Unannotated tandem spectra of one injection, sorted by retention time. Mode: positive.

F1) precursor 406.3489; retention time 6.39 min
333.324 100
334.331 32
360.335 31
361.346 17
362.350 13
192.052 6
149.099 6
142.088 6
179.146 6
345.334 6
343.235 4
148.949 4
96.062 4
339.210 4

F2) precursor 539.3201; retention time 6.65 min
483.246 100
104.108 43
337.273 22
146.983 19
184.073 11
502.326 8
473.197 8
337.207 8
484.250 7
439.219 5
503.330 4
86.098 4
240.101 4
474.204 3
216.975 3
338.208 2
338.277 2

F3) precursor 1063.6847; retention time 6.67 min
520.337 100
544.337 93
184.074 74
104.107 50
545.340 24
521.340 23
542.319 13
502.328 10
566.327 10
483.242 9
526.323 9
543.320 8
522.344 7
155.070 6
185.078 5
544.255 4
546.349 4
567.321 3
507.250 3
527.321 3
508.247 3
484.269 2

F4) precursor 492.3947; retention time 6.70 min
492.389 100
104.109 84
132.102 19
184.073 9
165.095 7
105.111 5
179.068 4
161.129 3
490.409 3
203.105 3
133.106 3
181.170 2
438.203 2
104.041 2
147.120 2
249.187 2
215.141 2
113.005 2
419.200 2
245.173 2

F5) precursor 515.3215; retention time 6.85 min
313.274 100
146.982 65
459.246 32
184.073 21
240.101 17
513.354 10
257.243 8
314.274 8
125.002 7
239.233 5
103.075 5
123.116 5
459.194 4
513.310 4
322.957 4
104.109 3
224.110 3
181.028 3
478.272 3
277.146 3
246.159 3
216.977 3

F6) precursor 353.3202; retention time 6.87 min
353.316 100
309.291 16
265.267 9
310.292 7
159.002 6
98.974 6
247.929 4
291.275 4
265.144 4
212.129 3
298.279 3
126.078 3
96.065 3
241.126 3
119.087 3

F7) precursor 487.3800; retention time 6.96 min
487.375 100
313.271 16
275.152 12
165.095 5
314.278 4
485.320 3
155.011 2
239.139 2
159.115 2
485.293 2
109.101 2
215.186 2
276.156 2
239.259 2
300.260 1

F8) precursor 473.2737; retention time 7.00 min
313.275 100
433.233 95
449.199 56
308.947 42
228.980 33
467.210 24
195.004 20
415.221 20
364.969 20
190.964 17
255.213 17
346.963 15
412.311 14
246.988 14
270.931 14
210.969 14
120.965 14
165.092 14
326.959 13
136.932 13
290.940 13
431.183 12

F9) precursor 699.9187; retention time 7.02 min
313.273 100
449.194 18
314.275 14
529.163 14
585.190 12
467.208 11
454.299 10
313.220 9
216.066 8
603.203 8
165.091 8
622.029 7
450.199 7
179.147 7
198.058 6
187.172 5
436.301 5
136.079 5
590.223 5
535.279 5

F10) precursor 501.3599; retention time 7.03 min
501.354 100
499.363 11
337.269 11
499.339 9
104.108 8
203.069 6
483.341 3
335.253 2
132.105 2
437.208 2
363.295 2
184.070 2
165.097 2
498.323 2
203.176 1
484.349 1
499.252 1
204.185 1
167.979 1
109.102 1
246.988 1
303.259 1

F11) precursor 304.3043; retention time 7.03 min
212.237 100
91.055 44
213.238 14
92.056 8
215.087 4
159.119 4
293.110 3

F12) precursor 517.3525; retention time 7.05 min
517.348 100
459.249 71
104.106 25
146.983 23
313.271 21
184.074 20
156.139 14
460.244 11
515.371 11
515.333 8
286.025 7
86.095 5
314.273 5
137.061 4
207.150 3
195.005 3
240.104 3
222.144 3
478.322 3
114.060 3
461.253 3
145.049 3

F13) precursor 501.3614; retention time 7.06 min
184.074 100
185.078 51
186.077 31
104.107 28
499.345 27
498.340 20
337.273 16
105.111 12
125.002 10
338.280 9
313.275 6
87.100 4
127.006 4
187.086 3
315.279 3
269.978 3
363.277 3
237.103 3
184.037 3
335.242 3
106.113 3
499.278 3

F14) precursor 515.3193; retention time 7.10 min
459.247 100
104.108 43
313.273 25
146.983 17
478.325 10
184.074 8
216.981 7
460.251 5
240.098 4
86.097 3
314.277 3
415.216 3
449.195 3
198.970 3
105.113 2
334.957 2
479.334 2
478.264 2
419.255 2

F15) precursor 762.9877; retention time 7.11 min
104.108 100
184.074 35
459.248 34
496.338 33
518.322 26
478.329 16
313.274 15
460.257 8
519.325 7
105.113 7
515.307 7
497.341 6
146.985 5
86.097 5
314.278 4
449.196 4
658.287 4
510.346 4
479.329 4
515.813 3
141.061 3
364.031 3

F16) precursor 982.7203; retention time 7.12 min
496.339 100
518.320 97
459.247 46
184.074 33
104.108 29
497.341 26
519.323 23
460.253 11
478.325 6
498.342 5
520.324 4
185.078 4
313.281 3
499.348 2
105.109 2
155.073 2
258.109 2

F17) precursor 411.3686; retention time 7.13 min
189.129 100
149.098 80
175.111 34
203.144 30
174.103 12
95.089 9
123.047 7
177.091 6
201.132 6
190.133 6
187.114 5
150.098 5
202.134 5
266.282 5
331.201 5
93.070 5
113.002 5
121.103 5
149.136 5
163.117 5
135.120 4
135.081 4

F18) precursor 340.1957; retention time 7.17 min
131.051 100
112.076 54
138.092 31
103.055 28
179.128 25
161.059 22
178.125 21
164.106 21
132.053 17
294.284 8
159.119 7
213.173 5
136.075 5
133.100 5
335.210 5
93.068 5

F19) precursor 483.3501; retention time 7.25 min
483.343 100
339.290 10
165.097 8
133.100 7
155.013 7
167.098 7
313.281 7
189.091 6
467.268 6
449.298 5
135.116 5
340.286 4
191.108 4
149.134 4
239.234 4
205.124 4
339.210 4
392.158 4
121.104 4
86.096 4

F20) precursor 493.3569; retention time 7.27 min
184.074 100
165.092 77
205.122 20
104.108 18
203.107 16
439.316 10
166.098 8
177.090 8
149.096 8
191.105 6
189.165 6
137.096 5
206.126 5
86.098 5
313.272 5
411.312 4
151.075 4
95.084 4
135.113 4
491.388 4
219.139 4
199.110 4

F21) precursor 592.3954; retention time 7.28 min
217.130 100
199.120 22
182.092 14
218.135 12
261.098 9
320.137 8
158.083 7
200.102 6
157.099 6
115.087 3
171.125 3
286.156 3
242.163 3
154.098 3
137.133 2
112.089 2
139.088 2
321.145 2

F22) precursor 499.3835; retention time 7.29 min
184.074 100
337.270 17
469.369 15
104.110 10
415.315 10
165.090 9
185.079 8
125.002 8
497.354 7
313.274 7
470.376 6
338.277 6
86.098 5
385.302 4
459.246 4
416.322 3
470.318 3
335.250 3
399.291 3
109.099 2
308.191 2
257.146 2

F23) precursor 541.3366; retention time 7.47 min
485.264 100
104.108 50
339.289 22
146.984 18
184.074 11
504.341 10
486.267 9
475.210 8
216.980 6
86.098 5
505.347 4
339.222 4
504.279 3
240.095 3
105.111 3
258.045 3
176.995 3
340.287 2
364.013 2
254.994 2

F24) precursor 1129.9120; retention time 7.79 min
359.294 100
360.297 26
341.284 22
323.272 15
342.287 8
195.138 7
249.187 6
263.203 6
245.228 5
377.306 4
135.119 4
149.133 4
163.152 4
177.164 4
223.170 4
324.278 4
235.170 3
277.215 3
209.154 3
361.303 3
205.196 3
191.180 2

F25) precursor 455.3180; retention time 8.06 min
455.313 100
149.098 6
107.090 6
271.096 5
239.185 5
171.118 5
123.115 5
187.157 4
189.168 4
195.068 4
177.109 4
249.153 4
207.063 3
165.086 3
121.070 3
163.078 3
109.104 3
260.200 3
119.071 3
243.065 3
152.119 3
181.083 3

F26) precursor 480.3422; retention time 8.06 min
275.155 100
165.093 35
257.141 25
276.156 16
293.163 14
149.100 12
239.137 8
187.138 7
109.102 6
191.106 5
155.011 5
295.166 4
159.119 4
319.268 4
199.145 4
161.139 4
319.218 4
203.111 4
262.185 4
163.147 4
277.154 4
191.144 3

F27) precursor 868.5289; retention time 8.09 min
301.156 100
180.103 47
789.460 18
790.464 17
666.393 17
302.158 16
584.263 14
489.312 11
501.315 11
462.205 11
585.266 10
155.071 8
239.237 8
473.288 7
491.275 7
285.121 6
487.290 6
791.443 6
141.052 5
313.283 5
311.142 5
257.220 5

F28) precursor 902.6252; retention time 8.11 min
341.304 100
421.273 30
342.308 26
526.312 19
155.013 14
508.303 10
260.052 9
354.301 8
106.051 8
422.273 6
173.023 5
527.317 5
267.267 4
343.313 4
509.307 3
355.313 2

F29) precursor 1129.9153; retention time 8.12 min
359.294 100
360.298 26
341.284 15
323.274 5
195.139 4
342.287 4
249.186 3
209.155 3
149.134 3
263.201 3
361.301 3
223.170 3
245.228 3
163.149 3
177.165 3
169.124 2
191.181 2
237.186 2

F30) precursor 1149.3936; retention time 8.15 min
359.294 100
399.287 95
755.528 35
360.298 28
773.538 19
756.530 18
400.290 18
341.285 11
774.543 9
357.279 8
557.416 6
791.551 5
757.533 5
1113.819 5
1114.813 4
149.134 4
775.548 4
772.576 4
195.139 4
736.556 4
323.274 4
557.914 4

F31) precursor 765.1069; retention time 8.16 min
399.288 100
359.294 81
400.293 26
360.300 23
381.274 20
149.135 14
195.139 11
323.276 10
249.187 9
341.284 8
163.149 7
177.165 7
382.282 7
205.161 6
361.304 6
342.288 5
223.169 5
245.228 5
151.113 5
263.204 5
235.167 4
189.164 4

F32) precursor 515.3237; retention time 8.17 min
515.318 100
469.246 11
415.225 9
251.028 8
433.223 8
417.207 8
425.236 7
449.229 7
413.211 6
414.207 4
473.260 4
513.362 4
499.332 4
204.102 4
435.210 4
343.168 3
195.007 3
341.189 3
416.218 3
467.233 3
428.193 3
201.049 3

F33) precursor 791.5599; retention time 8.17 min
451.274 100
433.260 38
452.276 24
791.549 18
415.255 18
399.289 14
434.263 9
455.313 9
431.313 7
359.293 6
400.287 5
451.216 5
184.074 4
413.305 4
416.262 4
155.074 3
147.119 3
474.280 3
360.297 3
456.331 3
455.272 3
453.268 3

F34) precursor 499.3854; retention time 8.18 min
451.270 100
469.369 67
433.260 54
415.250 30
470.367 24
497.356 23
155.012 20
397.234 14
184.076 13
452.275 12
434.270 11
474.286 8
335.255 8
181.088 7
416.247 6
219.136 6
438.323 6
452.242 6
497.304 6
205.129 6
138.056 5
209.113 5

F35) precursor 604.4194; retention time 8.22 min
156.050 100
229.154 95
184.043 49
201.069 32
332.166 26
173.074 20
230.159 16
185.049 11
316.139 8
133.102 7
135.114 7
315.138 7
177.170 7
269.138 7
149.134 7
557.268 7
584.316 7
307.231 6
223.153 6
222.137 6
319.205 5
140.068 5

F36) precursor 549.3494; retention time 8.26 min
257.165 100
258.168 17
180.104 15
422.241 5
229.174 4
341.304 3
255.152 3
547.332 2

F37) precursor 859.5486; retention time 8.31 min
859.537 100
472.349 3
413.381 2
469.694 2
165.096 2
499.335 2
856.477 2
429.324 1
313.283 1
377.277 1

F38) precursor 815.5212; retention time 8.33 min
815.515 100
471.340 4
99.044 2
161.136 2
184.075 1
213.166 1
209.088 1
568.621 1

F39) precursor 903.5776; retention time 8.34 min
903.570 100
471.345 8
155.072 3
622.029 2
470.337 2
429.319 2
163.076 2
517.331 2
472.336 1
488.267 1
647.878 1
900.605 1
220.128 1

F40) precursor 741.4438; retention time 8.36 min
741.439 100
323.255 5
357.301 4
739.453 4
364.192 4
471.348 3
473.251 3
364.755 3
455.310 3
165.090 3
261.104 3
683.413 3
277.200 3
389.175 3
155.068 3

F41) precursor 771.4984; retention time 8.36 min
397.271 100
415.279 76
398.278 39
416.287 18
472.346 14
417.286 10
357.273 8
184.072 7
609.410 6
397.216 6
259.020 5
399.273 5
156.080 5
109.103 5
443.316 5
189.011 5
167.067 5
129.080 5

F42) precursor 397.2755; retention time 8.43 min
397.270 100
107.088 10
161.133 10
135.117 6
145.101 5
93.071 5
155.073 5
157.106 5
233.076 5
149.135 4
350.340 4
147.116 4
253.195 4
191.127 4
395.369 4
175.144 4
359.255 4
151.077 4
193.085 4
148.123 4
268.927 3
163.145 3

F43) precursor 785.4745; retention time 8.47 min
785.465 100
184.075 9
449.260 8
431.245 2
413.241 2
727.455 1
783.510 1
450.246 1
185.080 1
411.250 1
414.242 1
166.119 1
332.137 1
451.260 1
391.144 1
472.337 1
486.270 1
782.473 1
381.328 1
239.239 1
145.045 1
413.735 1

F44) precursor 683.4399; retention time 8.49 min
683.432 100
681.466 2
372.164 1
375.245 1
157.066 1

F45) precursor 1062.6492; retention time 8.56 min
1062.640 100
524.374 5
546.353 3
104.106 3
184.076 2
487.282 2
639.490 2
547.352 2
525.374 2
640.501 1
488.281 1
443.357 1
619.281 1
358.233 1
257.139 1
392.145 1
644.011 1
641.490 1
155.068 1
324.234 1
414.160 1
566.268 1

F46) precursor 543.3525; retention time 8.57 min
487.279 100
104.107 43
341.302 24
146.982 20
541.341 11
506.358 9
291.228 6
315.178 6
240.104 6
285.311 5
103.037 5
341.232 5
233.083 5
503.238 5
165.093 5
488.287 5
184.078 4
540.532 4
311.293 4
149.096 4
147.072 4
279.139 4

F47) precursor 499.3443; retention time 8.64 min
499.338 100
335.255 48
481.327 28
336.260 9
482.331 9
480.320 7
317.246 4
187.076 3
337.260 2
483.337 2
318.246 1
195.102 1

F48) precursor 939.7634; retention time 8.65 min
639.486 100
357.231 55
640.489 38
375.241 20
339.221 14
358.235 10
641.491 8
376.245 4
340.223 3

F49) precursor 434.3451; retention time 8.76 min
177.092 100
161.134 72
289.218 51
273.222 35
255.212 24
253.198 23
150.067 20
137.060 13
147.118 13
162.137 11
271.205 11
178.096 11
145.100 9
175.075 9
149.095 7
138.068 7
290.223 7
159.124 6
274.229 6
189.096 5
254.202 5
107.089 5

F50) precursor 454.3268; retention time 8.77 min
137.059 100
177.091 27
191.106 23
321.281 16
138.065 16
217.117 14
207.100 13
199.071 13
113.001 10
175.074 10
175.147 10
417.337 9
109.069 8
203.098 8
145.100 8
229.192 8
123.119 8
115.036 8
119.089 7
152.076 7
261.026 7
139.066 7

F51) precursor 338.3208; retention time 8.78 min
268.301 100
269.304 19
254.282 3

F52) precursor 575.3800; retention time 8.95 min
575.374 100
517.370 11
518.366 3
373.198 1
235.132 1
123.088 1
222.132 1
519.373 1
269.294 1
345.136 1

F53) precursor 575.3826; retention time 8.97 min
575.375 100
517.373 13
518.368 3
177.092 1
519.375 1
353.235 1
517.302 1
573.408 1
175.079 1
135.116 1
279.118 1
517.274 1
135.088 1
295.152 1
107.087 1
165.043 1
113.059 1
175.149 1
513.321 1

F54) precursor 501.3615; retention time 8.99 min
501.356 100
499.345 13
119.088 3
443.341 3
165.089 3
139.116 2
193.122 2
269.182 2
498.320 2
305.078 2
116.982 2
177.089 2
351.262 2
149.135 2
483.347 2
213.160 2
499.286 2

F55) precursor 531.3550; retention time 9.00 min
531.352 100
473.344 13
474.346 4
471.288 4
165.093 4
243.151 3
149.080 3
146.982 3
529.292 3
159.124 3
242.132 3
172.977 3
529.348 3
104.106 3
199.022 3

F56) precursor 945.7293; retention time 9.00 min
484.353 100
485.357 59
486.361 13
483.340 5
321.280 3

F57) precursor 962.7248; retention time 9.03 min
484.349 100
501.357 54
485.356 49
502.361 18
486.358 10
497.322 10
343.219 8
499.347 7
503.340 7
498.327 5
500.336 5
663.453 3
155.075 3
321.274 3
502.288 3
500.375 3
205.109 2
519.302 2
485.252 2
337.204 2

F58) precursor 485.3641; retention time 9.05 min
485.359 100
321.277 75
322.280 17
323.287 2
187.076 2

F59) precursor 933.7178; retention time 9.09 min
635.454 100
636.458 36
355.216 26
373.227 12
637.461 8
337.205 5
356.219 5
374.231 2

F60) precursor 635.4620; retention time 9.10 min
355.216 100
373.226 50
337.204 19
356.218 17
635.455 16
374.230 9
357.219 3
338.211 3
378.225 3
321.240 3

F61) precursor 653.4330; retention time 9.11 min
371.188 100
373.190 56
215.060 35
372.191 27
271.085 21
375.181 15
284.090 13
289.094 12
391.199 12
353.181 10
217.051 9
203.022 9
653.425 9
374.190 8
189.008 8
301.110 8
299.119 8
355.175 7
273.079 7
191.026 6
291.091 6
357.173 5

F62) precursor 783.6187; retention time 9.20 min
485.359 100
484.352 45
486.363 29
184.075 8
321.278 6
487.365 5
321.241 4
483.338 2

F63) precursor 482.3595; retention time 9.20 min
321.276 100
165.093 43
322.280 12
187.031 5
423.255 4
191.177 4
191.102 4
479.376 4
188.039 3
433.346 3
133.109 3
203.109 3
373.229 3
93.072 3
466.326 3
173.134 3
355.208 3
298.141 3
129.114 3
187.072 3

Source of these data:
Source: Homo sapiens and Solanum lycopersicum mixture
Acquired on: maXis
Preparation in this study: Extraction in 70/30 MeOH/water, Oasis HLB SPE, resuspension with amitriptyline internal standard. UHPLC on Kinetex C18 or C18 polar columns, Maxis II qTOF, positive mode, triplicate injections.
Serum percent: 25
Extract: 70/30 methanol/water, SPE Oasis HLB
Material: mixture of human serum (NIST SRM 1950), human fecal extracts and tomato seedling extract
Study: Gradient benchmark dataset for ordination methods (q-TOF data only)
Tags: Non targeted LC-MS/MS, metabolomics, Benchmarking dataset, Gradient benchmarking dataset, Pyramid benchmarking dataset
